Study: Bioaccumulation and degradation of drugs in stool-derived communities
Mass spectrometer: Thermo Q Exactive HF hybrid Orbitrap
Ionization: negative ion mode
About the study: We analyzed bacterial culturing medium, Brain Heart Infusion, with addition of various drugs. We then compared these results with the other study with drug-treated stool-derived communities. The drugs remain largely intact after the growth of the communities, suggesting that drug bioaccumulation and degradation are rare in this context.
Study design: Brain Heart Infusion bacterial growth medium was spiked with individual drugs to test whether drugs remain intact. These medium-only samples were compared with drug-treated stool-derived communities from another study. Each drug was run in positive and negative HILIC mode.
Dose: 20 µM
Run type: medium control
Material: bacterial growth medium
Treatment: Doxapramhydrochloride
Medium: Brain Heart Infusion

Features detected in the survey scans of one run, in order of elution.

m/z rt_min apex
288.084 2.30 3.7e5
535.030 2.30 3.5e5
574.041 2.30 3.3e5
292.076 2.30 2.6e5
325.000 2.30 2.4e5
236.104 2.30 2.4e5
62.009 2.30 2.3e5
551.153 2.30 2.2e5
62.008 2.30 2.1e5
489.889 2.30 1.9e5
164.663 2.30 1.5e5
163.482 2.30 1.4e5
291.146 2.30 1.4e6
499.918 2.30 8.4e5
242.078 2.30 5.9e5
454.967 2.30 5.6e5
238.131 2.30 4.3e5
257.162 2.30 3.5e5
342.178 2.30 2.4e5
538.929 2.30 2.3e5
501.916 2.30 2.3e5
667.841 2.30 1.8e5
375.108 2.30 1.7e5
384.154 2.30 1.7e5
543.191 2.30 1.6e5
144.045 2.30 1.4e5
397.246 2.31 6.3e5
431.230 2.31 5.4e5
410.170 2.31 4.3e5
583.879 2.31 3.5e5
337.152 2.31 2.9e5
288.851 2.31 2.4e5
300.135 2.31 2.3e5
372.813 2.31 1.9e5
282.156 2.31 1.6e5
257.068 2.31 1.6e5
211.062 2.31 1.5e5
291.099 2.32 9.4e5
247.112 2.32 7.7e5
298.010 2.32 6.3e5
425.205 2.32 4.9e5
409.184 2.32 4.7e5
632.729 2.32 3.9e5
375.060 2.32 2.4e5
279.084 2.32 1.8e5
464.805 2.33 1.3e6
261.124 2.33 1.2e6
548.767 2.33 9.8e5
363.179 2.33 9.6e5
381.972 2.33 7.1e5
466.803 2.33 5.1e5
465.933 2.33 4.7e5
550.765 2.33 3.6e5
370.815 2.33 3.2e5
549.895 2.33 3.1e5
633.856 2.33 2.8e5
716.690 2.33 2.5e5
131.084 2.33 2.3e5
634.727 2.33 2.2e5
153.032 2.33 1.9e5
345.086 2.33 1.8e5
551.893 2.33 1.7e5
538.738 2.33 1.6e5
383.970 2.33 1.5e5
622.700 2.33 1.3e5
717.819 2.33 1.3e5
151.061 2.33 1.3e6
299.138 2.33 1.0e6
197.066 2.33 6.8e5
243.062 2.33 6.7e5
200.067 2.33 5.2e5
224.115 2.33 4.4e5
170.057 2.33 3.4e5
176.092 2.33 2.5e5
454.777 2.33 2.1e5
439.220 2.33 1.7e5
540.736 2.33 1.5e5
294.154 2.33 1.3e5
429.218 2.34 5.2e5
468.148 2.34 2.5e5
196.947 2.34 2.0e5
243.171 2.34 1.7e5
211.082 2.34 1.4e5
311.102 2.35 1.1e6
318.158 2.35 1.0e6
310.151 2.35 8.8e5
119.034 2.35 8.0e5
332.165 2.35 6.1e5
364.163 2.35 3.1e5
333.178 2.35 5.2e5
287.173 2.35 4.2e5
237.099 2.35 2.7e5
395.063 2.35 2.2e5
228.088 2.35 1.7e5
498.204 2.35 1.5e5
293.151 2.36 7.6e5
210.125 2.36 3.9e5
185.045 2.36 3.9e5
228.137 2.36 2.4e5
132.867 2.36 2.0e5
428.252 2.36 1.5e5
232.119 2.36 1.5e5
259.130 2.36 1.3e5
144.991 2.36 1.3e5
357.215 2.37 6.9e5
560.277 2.37 5.8e5
362.176 2.37 4.2e5
94.994 2.37 2.1e5
279.099 2.37 2.1e5
421.222 2.37 1.9e5
218.103 2.37 1.9e5
140.985 2.37 1.7e5
346.162 2.37 1.7e5
123.056 2.37 1.7e5
263.117 2.37 1.6e5
136.076 2.37 1.5e5
323.149 2.37 1.3e5
171.077 2.37 1.3e5
239.078 2.37 1.3e5
586.336 2.37 1.3e5
265.989 2.38 1.4e6
113.024 2.38 1.4e6
527.248 2.38 1.1e6
361.107 2.38 6.7e5
360.131 2.38 6.4e5
348.160 2.38 5.8e5
210.088 2.38 5.6e5
480.257 2.38 5.3e5
364.188 2.38 5.2e5
448.231 2.38 5.1e5
406.105 2.38 5.1e5
336.170 2.38 4.8e5
61.987 2.38 4.7e5
401.241 2.38 4.7e5
201.088 2.38 4.6e5
360.099 2.38 3.8e5
377.194 2.38 3.7e5
491.194 2.38 3.6e5
267.986 2.38 3.4e5
172.061 2.38 3.2e5
284.071 2.38 3.2e5
334.178 2.38 3.1e5
274.023 2.38 3.0e5
180.899 2.38 2.8e5
242.052 2.38 2.5e5
149.045 2.38 2.5e5
399.189 2.38 2.5e5
454.267 2.38 2.5e5
136.909 2.38 2.3e5
258.057 2.38 2.2e5
240.099 2.38 2.2e5
385.246 2.38 2.2e5
352.165 2.38 2.1e5
317.021 2.38 2.1e5
461.241 2.38 2.0e5
424.122 2.38 2.0e5
194.012 2.38 1.9e5
390.152 2.38 1.9e5
359.979 2.38 1.8e5
492.258 2.38 1.8e5
477.284 2.38 1.7e5
231.992 2.38 1.6e5
289.141 2.38 1.6e5
415.256 2.38 1.5e5
409.165 2.38 1.4e5
71.013 2.38 1.1e6
296.099 2.38 1.1e6
266.088 2.38 1.0e6
256.059 2.38 8.7e5
254.067 2.38 7.9e5
143.034 2.38 7.9e5
189.040 2.38 6.6e5
350.173 2.38 5.1e5
366.046 2.38 4.5e5
128.071 2.38 4.0e5
537.305 2.38 3.9e5
354.126 2.38 3.8e5
272.125 2.38 3.8e5
220.082 2.38 3.5e5
356.139 2.38 3.3e5
371.230 2.38 3.1e5
389.183 2.38 3.0e5
235.072 2.38 2.9e5
275.089 2.38 2.6e5
615.316 2.38 2.1e5
355.163 2.38 2.1e5
94.980 2.38 1.9e5
74.024 2.38 1.8e5
286.141 2.38 1.8e5
174.077 2.38 1.7e5
440.252 2.38 1.7e5
496.253 2.38 1.5e5
429.272 2.38 1.5e5
271.094 2.38 1.3e5
174.040 2.39 1.2e6
120.037 2.39 1.1e6
68.995 2.39 9.9e5
279.135 2.39 7.6e5
551.284 2.39 7.5e5
545.284 2.39 6.2e5
119.057 2.39 6.0e5
364.128 2.39 5.0e5
201.124 2.39 4.9e5
819.427 2.39 4.4e5
387.150 2.39 4.4e5
283.069 2.39 3.8e5
313.114 2.39 3.3e5
324.193 2.39 3.0e5
427.257 2.39 3.0e5
395.168 2.39 2.9e5
231.099 2.39 2.5e5
453.236 2.39 2.5e5
501.305 2.39 2.3e5
243.146 2.39 2.2e5
147.066 2.39 2.0e5
159.029 2.39 1.9e5
188.056 2.40 1.0e6
393.200 2.40 8.4e5
356.183 2.40 8.3e5
241.094 2.40 5.5e5
202.072 2.40 4.9e5
399.164 2.40 4.6e5
298.177 2.40 3.6e5
367.154 2.40 3.0e5
211.072 2.40 2.0e5
152.048 2.40 1.6e5
445.170 2.40 1.4e5
264.055 2.40 1.4e5
420.235 2.40 2.0e5
190.928 2.41 7.2e5
226.131 2.41 6.4e5
146.938 2.41 4.5e5
534.297 2.41 3.2e5
137.986 2.41 2.0e5
514.325 2.41 1.6e5
100.003 2.41 1.6e5
253.119 2.41 1.6e5
525.304 2.41 1.4e5
573.362 2.42 1.2e6
502.325 2.42 1.1e6
310.078 2.42 9.6e5
633.326 2.42 4.1e5
335.183 2.42 4.0e5
417.199 2.42 3.8e5
157.061 2.42 3.4e5
329.133 2.42 2.1e5
337.126 2.42 1.8e5
71.544 2.42 1.4e5
71.545 2.42 1.3e5
728.346 2.43 6.4e5
232.082 2.43 2.3e5
447.247 2.43 2.1e5
369.215 2.43 1.3e5
251.117 2.43 1.3e5
219.044 2.43 7.8e5
370.137 2.43 2.6e5
349.173 2.43 2.5e5
374.087 2.43 2.3e5
399.108 2.43 2.3e5
126.055 2.43 1.7e5
178.976 2.43 1.6e5
326.109 2.43 1.5e5
252.994 2.43 1.4e5
387.225 2.44 1.1e6
146.045 2.44 9.0e5
293.974 2.44 8.8e5
355.163 2.44 8.4e5
277.119 2.44 8.2e5
448.230 2.44 7.9e5
301.141 2.44 7.9e5
274.120 2.44 5.0e5
193.073 2.44 4.4e5
343.199 2.44 4.4e5
369.178 2.44 4.4e5
335.073 2.44 4.1e5
176.002 2.44 4.0e5
201.088 2.44 3.8e5
241.083 2.44 3.8e5
516.250 2.44 3.6e5
201.051 2.44 3.6e5
98.024 2.44 3.4e5
147.029 2.44 3.4e5
513.304 2.44 3.2e5
397.020 2.44 2.9e5
272.125 2.44 2.8e5
237.099 2.44 2.7e5
185.093 2.44 2.4e5
243.099 2.44 2.4e5
294.083 2.44 2.4e5
413.241 2.44 2.1e5
273.109 2.44 2.0e5
469.230 2.44 1.9e5
836.432 2.44 1.9e5
457.183 2.44 1.9e5
334.978 2.44 1.7e5
368.120 2.44 1.7e5
484.278 2.44 1.7e5
301.177 2.44 1.6e5
419.207 2.44 1.6e5
634.329 2.44 1.5e5
381.152 2.44 1.5e5
405.155 2.44 1.4e5
96.969 2.44 1.4e5
478.241 2.44 1.4e5
214.072 2.44 1.4e5
414.236 2.44 1.4e5
373.173 2.44 1.3e5
260.078 2.44 1.3e5
378.179 2.44 1.3e5
357.178 2.44 1.3e5
259.049 2.45 1.2e6
287.125 2.45 1.1e6
242.052 2.45 9.1e5
143.034 2.45 7.9e5
302.136 2.45 7.0e5
191.019 2.45 6.2e5
78.985 2.45 5.5e5
304.133 2.45 4.6e5
351.060 2.45 4.1e5
257.114 2.45 3.7e5
156.093 2.45 3.0e5
273.088 2.45 3.0e5
471.283 2.45 2.9e5
218.067 2.45 2.7e5
274.093 2.45 2.7e5
367.106 2.45 2.6e5
158.045 2.45 2.3e5
157.025 2.45 2.3e5
442.267 2.45 2.2e5
357.215 2.45 2.2e5
492.257 2.45 1.9e5
287.968 2.45 1.8e5
356.066 2.45 1.8e5
429.199 2.45 1.7e5
100.039 2.45 1.7e5
283.945 2.45 1.6e5
454.184 2.45 1.6e5
345.130 2.45 1.6e5
401.241 2.45 1.6e5
246.062 2.45 1.6e5
391.139 2.45 1.5e5
387.060 2.45 1.5e5
337.089 2.45 1.4e5
385.173 2.45 1.4e5
103.003 2.45 1.3e5
231.098 2.46 9.7e5
187.072 2.46 9.0e5
445.183 2.46 8.0e5
61.987 2.46 7.9e5
219.077 2.46 3.5e5
243.062 2.46 3.0e5
314.136 2.46 2.0e5
367.136 2.46 1.7e5
267.010 2.46 1.5e5
249.019 2.46 1.5e5
187.941 2.46 7.3e5
366.180 2.46 7.3e5
510.267 2.46 5.8e5
272.162 2.46 5.2e5
232.931 2.46 4.4e5
316.115 2.46 2.4e5
617.277 2.46 2.4e5
229.937 2.46 2.0e5
175.024 2.46 1.9e5
284.045 2.46 1.7e5
172.097 2.46 1.4e5
217.013 2.46 1.3e5
142.050 2.47 1.4e6
322.114 2.47 7.2e5
756.395 2.47 7.1e5
279.135 2.47 7.1e5
376.188 2.47 4.0e5
144.077 2.47 2.8e5
501.200 2.47 2.7e5
459.199 2.47 2.3e5
217.083 2.47 2.0e5
470.262 2.47 2.0e5
444.197 2.47 1.6e5
245.044 2.47 1.3e5
392.183 2.47 1.3e5
305.081 2.48 9.9e5
365.120 2.48 9.3e5
409.147 2.48 7.9e5
177.040 2.48 5.2e5
363.178 2.48 3.7e5
117.928 2.48 3.7e5
174.077 2.48 2.8e5
319.097 2.48 2.7e5
236.093 2.48 2.7e5
409.246 2.48 2.3e5
141.066 2.48 1.5e5
400.220 2.48 1.3e5
393.188 2.48 1.1e6
401.157 2.48 6.3e5
201.957 2.48 6.0e5
245.096 2.48 5.8e5
88.039 2.48 4.6e5
297.071 2.48 4.4e5
284.162 2.48 3.4e5
444.247 2.48 3.0e5
